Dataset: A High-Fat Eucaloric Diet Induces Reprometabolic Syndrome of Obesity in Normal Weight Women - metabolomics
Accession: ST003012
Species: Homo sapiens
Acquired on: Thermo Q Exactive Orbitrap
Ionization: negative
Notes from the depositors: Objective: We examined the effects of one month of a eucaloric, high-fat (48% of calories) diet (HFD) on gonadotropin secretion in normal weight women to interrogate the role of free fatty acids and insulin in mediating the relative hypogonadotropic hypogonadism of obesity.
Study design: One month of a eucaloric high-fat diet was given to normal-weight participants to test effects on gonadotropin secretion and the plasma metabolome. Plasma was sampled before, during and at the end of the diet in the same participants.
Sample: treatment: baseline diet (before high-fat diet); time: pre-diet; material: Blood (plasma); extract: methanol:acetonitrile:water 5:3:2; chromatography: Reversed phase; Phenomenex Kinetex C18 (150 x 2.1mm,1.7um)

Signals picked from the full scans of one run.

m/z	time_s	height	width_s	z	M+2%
362.948	100	8.7e4	3	-	-
474.905	100	6.5e4	3	-	-
430.936	100	5.7e4	3	-	-
332.922	100	3.6e4	5	-	-
572.882	100	3.6e4	2	-	-
586.898	100	3.5e4	2	-	-
416.920	100	3.4e4	3	-	-
528.876	100	3.1e4	2	-	-
518.910	100	2.8e4	2	-	-
490.918	100	2.7e4	2	-	-
476.901	100	2.5e4	2	-	-
558.867	100	2.2e4	2	-	-
408.915	100	2.2e4	3	-	-
199.069	100	1.6e4	5	-	-
414.905	100	1.5e4	2	-	-
250.955	100	7.5e4	5	-	-
352.946	100	5.4e4	3	-	-
460.889	100	4.3e4	3	-	-
446.910	100	4.2e4	3	-	-
504.895	100	3.3e4	2	-	-
498.866	100	2.6e4	2	-	-
436.908	100	1.9e4	2	-	-
406.917	101	1.1e5	3	-	-
338.930	101	9.8e4	3	-	-
348.933	101	7.4e4	3	-	-
280.945	101	6.7e4	3	-	-
378.923	101	5.1e4	3	-	-
432.894	101	3.7e4	3	-	-
422.892	101	3.2e4	2	-	-
476.863	101	2.6e4	2	-	-
462.885	101	2.1e4	2	-	-
358.923	101	2.1e4	2	-	-
468.877	101	1.5e4	2	-	-
430.878	101	1.4e4	2	-	-
294.924	101	1.9e5	4	-	-
240.952	101	1.1e5	3	-	-
324.914	101	1.0e5	3	-	-
226.936	101	9.5e4	3	-	-
392.902	101	9.4e4	3	-	-
158.969	101	7.9e4	4	-	-
182.967	101	6.6e4	6	-	-
364.907	101	5.8e4	3	-	-
490.879	101	3.8e4	2	-	-
462.848	101	2.9e4	2	-	-
408.877	101	2.9e4	2	-	-
484.850	101	2.5e4	3	-	-
432.858	101	2.5e4	2	-	-
326.912	101	2.4e4	2	-	-
296.921	101	2.4e4	3	-	-
346.917	101	2.2e4	2	-	-
514.860	101	1.9e4	3	-	-
242.950	101	1.7e4	2	-	-
135.044	101	1.5e4	2	-	-
196.946	102	2.1e5	4	-	-
280.909	102	1.6e5	3	-	-
144.953	102	1.5e5	4	-	-
264.935	102	1.4e5	5	-	-
114.979	102	1.2e5	5	-	-
236.939	102	1.1e5	4	-	-
218.963	102	1.1e5	4	-	-
362.912	102	9.4e4	4	-	-
266.929	102	8.9e4	4	-	-
334.917	102	8.9e4	3	-	-
212.921	102	8.4e4	3	-	-
378.886	102	8.4e4	3	-	-
310.898	102	8.0e4	3	-	-
296.883	102	7.9e4	2	-	-
350.891	102	7.1e4	3	-	-
268.888	102	6.0e4	3	-	-
348.896	102	5.9e4	4	-	-
364.870	102	5.6e4	3	-	-
418.878	102	4.9e4	2	-	-
332.901	102	4.8e4	3	-	-
304.927	102	4.4e4	4	-	-
404.863	102	4.3e4	2	-	-
348.875	102	3.9e4	3	-	-
402.905	102	3.7e4	3	-	-
446.874	102	3.4e4	2	-	-
282.904	102	3.3e4	3	-	-
416.863	102	3.3e4	3	-	-
394.860	102	3.2e4	2	-	-
434.853	102	3.2e4	2	-	-
448.868	102	3.2e4	2	-	-
420.837	102	2.9e4	2	-	-
388.889	102	2.9e4	2	-	-
344.907	102	2.9e4	2	-	-
144.978	102	2.7e4	3	-	-
366.865	102	2.7e4	2	-	-
400.889	102	2.6e4	4	-	-
380.882	102	2.5e4	2	-	-
568.812	102	2.3e4	2	-	-
432.837	102	2.1e4	2	-	-
129.975	102	1.9e4	3	-	-
278.930	102	1.9e4	2	-	-
370.899	102	1.6e4	3	-	-
192.957	102	1.3e5	6	-	-
252.914	102	1.1e5	3	-	-
336.875	102	9.1e4	2	-	-
320.901	102	8.6e4	3	-	-
334.860	102	7.2e4	3	-	-
266.872	102	5.9e4	3	-	-
229.060	102	5.0e4	4	-	-
264.914	102	4.8e4	4	-	-
402.847	102	4.4e4	3	-	-
386.873	102	4.2e4	3	-	-
200.889	102	4.1e4	3	-	-
470.834	102	4.0e4	2	-	-
418.821	102	3.3e4	2	-	-
330.891	102	3.2e4	3	-	-
486.809	102	3.1e4	2	-	-
352.849	102	2.9e4	2	-	-
316.927	102	2.4e4	4	-	-
374.852	102	2.3e4	2	-	-
239.093	102	1.9e5	2	-	-
250.898	102	1.6e5	4	-	-
318.886	102	9.7e4	3	-	-
220.965	102	5.5e4	10	-	-
302.912	102	5.3e4	7	-	-
284.886	102	4.1e4	3	-	-
262.904	102	3.8e4	2	-	-
290.891	102	3.6e4	4	-	-
180.939	102	3.6e4	4	-	-
268.912	102	3.0e4	5	-	-
243.075	102	2.8e4	4	-	-
184.925	102	2.8e4	3	-	-
306.865	102	2.8e4	2	-	-
252.896	102	2.5e4	2	-	-
354.897	102	1.8e4	2	-	-
102.961	102	1.7e4	2	-	-
255.233	102	1.7e4	3	-	-
74.023	103	3.8e5	16	-	-
100.963	103	2.6e5	5	-	-
234.924	103	1.7e5	8	-	-
168.951	103	1.0e5	5	-	-
257.066	103	7.6e4	6	-	-
216.898	103	7.5e4	3	-	-
248.940	103	5.9e4	9	-	-
222.903	103	5.3e4	4	-	-
73.039	103	4.4e4	16	-	-
73.015	103	3.9e4	12	-	-
160.948	103	3.8e4	3	-	-
97.003	103	3.6e4	7	-	-
116.079	103	3.4e4	5	-	-
124.014	103	3.3e4	7	-	-
118.929	103	3.3e4	3	-	-
128.045	103	3.1e4	13	-	-
94.003	103	2.8e4	8	-	-
340.881	103	2.7e4	2	-	-
104.952	103	2.5e4	4	-	-
130.086	103	2.5e4	2	-	-
83.026	103	2.3e4	2	-	-
194.936	103	2.1e4	3	-	-
114.030	103	2.1e4	5	-	-
139.014	103	2.0e4	5	-	-
358.878	103	1.9e4	2	-	-
106.013	103	1.8e4	3	-	-
104.034	103	1.8e4	2	-	-
362.863	103	1.7e4	2	-	-
182.910	103	1.4e4	2	-	-
188.071	103	3.2e5	2	-	-
159.102	103	1.8e5	2	-	-
229.144	103	8.6e4	5	-	-
246.930	103	2.8e4	3	-	-
294.875	103	2.4e4	3	-	-
131.045	103	2.2e4	5	-	-
260.945	103	2.0e4	3	-	-
324.906	103	1.9e4	2	-	-
149.060	104	3.3e5	2	-	-
246.075	104	2.0e5	1	-	-
256.920	104	1.0e5	8	-	-
337.143	104	5.7e4	2	-	-
172.105	104	3.7e4	3	-	-
274.917	104	3.2e4	5	-	-
109.003	104	1.9e4	3	-	-
112.014	104	1.7e4	4	-	-
214.145	104	1.8e5	2	-	-
232.059	104	1.4e5	2	-	-
225.060	104	1.2e5	2	-	-
116.958	104	6.2e4	6	-	-
134.046	104	5.6e4	3	-	-
182.056	104	3.8e4	7	-	-
272.901	104	1.9e4	2	-	-
107.024	104	3.0e5	9	-	-
226.018	104	2.6e5	2	-	-
127.112	104	1.4e5	2	-	-
178.066	104	1.2e5	2	-	-
101.034	104	1.1e5	32	-	-
321.148	104	1.0e5	2	-	-
169.086	104	9.6e4	2	-	-
245.139	104	8.5e4	2	-	-
197.118	104	5.4e4	4	-	-
96.959	104	4.9e4	5	-	-
117.066	104	3.9e4	6	-	-
153.030	104	3.9e4	6	-	-
177.967	104	3.5e4	7	-	-
96.019	104	3.5e4	49	-	-
162.030	104	1.9e4	2	-	-
271.070	105	4.3e5	2	-	-
145.097	105	3.2e5	11	-	-
225.064	105	3.1e5	2	-	-
287.044	105	2.0e5	2	-	-
243.160	105	1.7e5	3	-	-
299.071	105	1.5e5	2	-	-
241.039	105	1.5e5	2	-	-
262.621	105	1.1e5	1	-	-
151.050	105	1.0e5	6	-	-
309.026	105	9.1e4	1	-	-
315.182	105	7.1e4	2	-	-
301.060	105	5.7e4	2	-	-
116.049	105	5.7e4	1	-	-
164.071	105	4.9e4	2	-	-
355.032	105	4.6e4	1	-	-
219.077	105	4.3e4	2	-	-
199.097	105	3.5e4	2	-	-
159.113	105	2.7e5	7	-	-
311.666	105	2.5e5	2	-	-
385.170	105	2.3e5	1	-	-
140.045	105	1.8e5	9	-	-
349.168	105	1.7e5	2	-	-
210.914	105	1.0e5	7	-	-
227.129	105	9.2e4	3	-	-
206.929	105	9.2e4	7	-	-
150.946	105	9.0e4	7	-	-
123.019	105	8.9e4	12	-	-
185.074	105	8.7e4	2	-	-
293.052	105	8.4e4	1	-	-
235.974	105	7.5e4	8	-	-
94.028	105	6.4e4	7	-	-
283.155	105	6.3e4	2	-	-
567.319	105	6.2e4	2	-	-
541.266	105	6.1e4	2	-	-
135.030	105	5.4e4	8	-	-
84.019	105	5.3e4	8	-	-
253.145	105	4.9e4	6	-	-
265.057	105	4.9e4	1	-	-
272.884	105	4.9e4	4	-	-
214.939	105	4.7e4	6	-	-
79.029	105	4.5e4	8	-	-
79.956	105	4.3e4	1	-	-
243.909	105	4.3e4	3	-	-
225.113	105	4.0e4	3	-	-
278.902	105	3.9e4	5	-	-
90.008	105	3.8e4	10	-	-
235.064	105	3.7e4	2	-	-
243.124	105	3.1e4	1	-	-
112.003	105	3.0e4	9	-	-
194.057	105	2.6e4	6	-	-
279.615	106	3.9e5	1	2	-
228.160	106	2.3e5	1	-	-
288.620	106	2.1e5	1	-	-
241.145	106	1.8e5	3	-	-
65.997	106	7.4e4	9	-	-
183.102	106	5.3e4	4	-	-
113.071	106	5.3e4	6	-	-
221.958	106	3.9e4	7	-	-
257.925	106	3.6e4	4	-	-
171.102	106	3.5e5	4	-	-
383.154	106	3.3e5	1	-	-
141.091	106	3.3e5	4	-	-
125.034	106	2.9e5	10	-	-
163.062	106	2.4e5	8	-	-
121.039	106	2.3e5	7	-	-
171.048	106	2.2e5	4	1	-
131.081	106	2.0e5	8	-	-
163.076	106	1.8e5	2	-	-
139.050	106	1.4e5	9	-	-
152.046	106	1.4e5	8	-	-
141.127	106	1.3e5	2	-	-
119.024	106	1.2e5	6	-	-
166.061	106	1.1e5	7	-	-
138.030	106	9.5e4	8	-	-
133.040	106	9.0e4	9	-	-
112.039	106	8.9e4	23	-	-
126.030	106	8.6e4	9	-	-
155.045	106	7.7e4	10	-	-
150.030	106	7.5e4	11	-	-
141.029	106	6.7e4	10	-	-
331.177	106	6.2e4	1	-	-
137.046	106	6.2e4	8	-	-
151.062	106	6.0e4	7	-	-
191.057	106	5.3e4	6	-	-
313.120	106	4.9e4	1	-	-
166.936	106	4.9e4	6	-	-
127.014	106	4.8e4	10	-	-
209.118	106	4.7e4	2	-	-
180.077	106	4.2e4	7	-	-
149.035	106	4.1e4	7	-	-
174.066	106	4.1e4	5	-	-
176.046	106	4.0e4	4	-	-
124.039	106	3.9e4	5	-	-
190.062	106	3.8e4	3	-	-
165.041	106	3.6e4	4	-	-
66.008	106	3.4e4	7	-	-
206.944	106	3.2e4	3	-	-
249.080	106	3.0e4	2	-	-
132.019	106	2.4e4	4	-	-
267.124	106	2.0e5	1	-	-
261.153	106	1.2e5	2	-	-
281.619	106	7.9e4	1	-	-
195.086	106	6.9e4	5	-	-
234.976	106	6.6e4	8	-	-
96.968	106	5.3e4	11	-	-
222.872	106	4.8e4	9	-	-
120.019	106	4.6e4	11	-	-
269.140	106	4.2e4	2	-	-
189.058	106	4.1e4	5	-	-
204.970	106	3.0e4	4	-	-
236.971	106	2.9e4	6	-	-
167.057	106	2.8e4	5	-	-
413.201	107	3.1e5	2	-	-
257.176	107	1.7e5	3	-	-
241.092	107	1.6e5	8	-	-
162.019	107	1.2e5	2	-	-
512.269	107	1.1e5	2	1	-
514.285	107	1.1e5	2	-	-
240.161	107	1.1e5	2	-	-
237.062	107	7.8e4	3	-	-
256.629	107	7.2e4	2	-	-
204.913	107	6.2e4	7	-	-
123.979	107	5.4e4	10	-	-
411.185	107	4.5e4	1	-	-
313.079	107	3.9e4	3	-	-
115.029	107	3.4e4	4	-	-
69.016	107	3.0e4	7	-	-
298.943	107	3.2e5	1	-	-
155.143	107	1.7e5	2	-	-
184.949	107	1.6e5	6	-	-
240.945	107	1.5e5	8	-	-
100.984	107	1.5e5	8	-	-
275.169	107	1.2e5	2	-	-
190.954	107	1.1e5	7	-	-
437.055	107	9.7e4	1	-	-
465.250	107	9.7e4	2	-	-
511.292	107	9.4e4	1	-	-
211.134	107	8.6e4	4	-	-
253.057	107	8.2e4	3	-	-
415.217	107	6.4e4	3	-	-
251.096	107	6.4e4	1	-	-
157.061	107	6.1e4	18	-	-
371.190	107	5.1e4	1	-	-
183.138	107	4.7e4	3	-	-
158.126	107	4.5e4	4	-	-
220.960	107	3.6e4	7	-	-
96.983	107	3.0e4	4	-	-
244.908	107	2.1e5	2	-	-
246.905	107	2.1e5	2	-	-
283.192	107	7.9e4	2	-	-
125.071	107	7.6e4	7	-	-
116.923	107	7.0e4	5	-	-
497.277	107	6.1e4	1	-	-
199.133	108	2.7e5	6	1	-
152.977	108	2.2e5	10	-	-
154.946	108	2.1e5	9	-	-
91.002	108	1.5e5	21	-	-
121.051	108	1.3e5	7	-	-
96.976	108	1.3e5	8	-	-
446.292	108	1.3e5	2	-	-
230.955	108	6.8e4	10	-	-
253.108	108	6.5e4	3	-	-
232.979	108	6.0e4	7	-	-
121.101	108	6.0e4	2	-	-
235.046	108	6.0e4	2	-	-
98.043	108	5.5e4	10	-	-
333.211	108	5.1e4	1	-	-
232.966	108	4.5e4	8	-	-
197.030	108	3.8e4	1	-	-
200.104	108	3.8e4	1	-	-
279.128	108	3.5e4	1	-	-
200.945	108	3.1e4	2	-	-
176.983	108	3.4e5	10	-	-
76.968	108	3.0e5	5	-	-
227.041	108	2.8e5	3	-	-
213.149	108	2.5e5	3	-	-
148.039	108	2.4e5	2	-	-
169.159	108	2.1e5	2	-	-
95.979	108	2.0e5	8	-	-
167.019	108	1.8e5	4	-	-
173.957	108	1.7e5	9	-	-
218.950	108	1.7e5	8	-	-
159.084	108	1.5e5	4	-	-
282.208	108	1.4e5	2	-	-
174.954	108	1.3e5	10	-	-
156.920	108	1.2e5	6	-	-
194.940	108	1.2e5	7	-	-
213.025	108	1.1e5	3	-	-
289.184	108	1.1e5	2	-	-
156.954	108	1.0e5	5	-	-
495.297	108	1.0e5	2	-	-
362.970	108	9.5e4	1	-	-
163.967	108	8.7e4	9	-	-
178.902	108	6.9e4	6	-	-
152.938	108	6.9e4	7	-	-
507.224	108	6.7e4	5	-	-
116.961	108	6.4e4	5	-	-
249.153	108	6.3e4	2	-	-
67.029	108	6.3e4	8	-	-
347.226	108	6.1e4	1	-	-
171.077	108	5.8e4	5	-	-
141.985	108	5.5e4	7	-	-
197.154	108	5.4e4	4	-	-
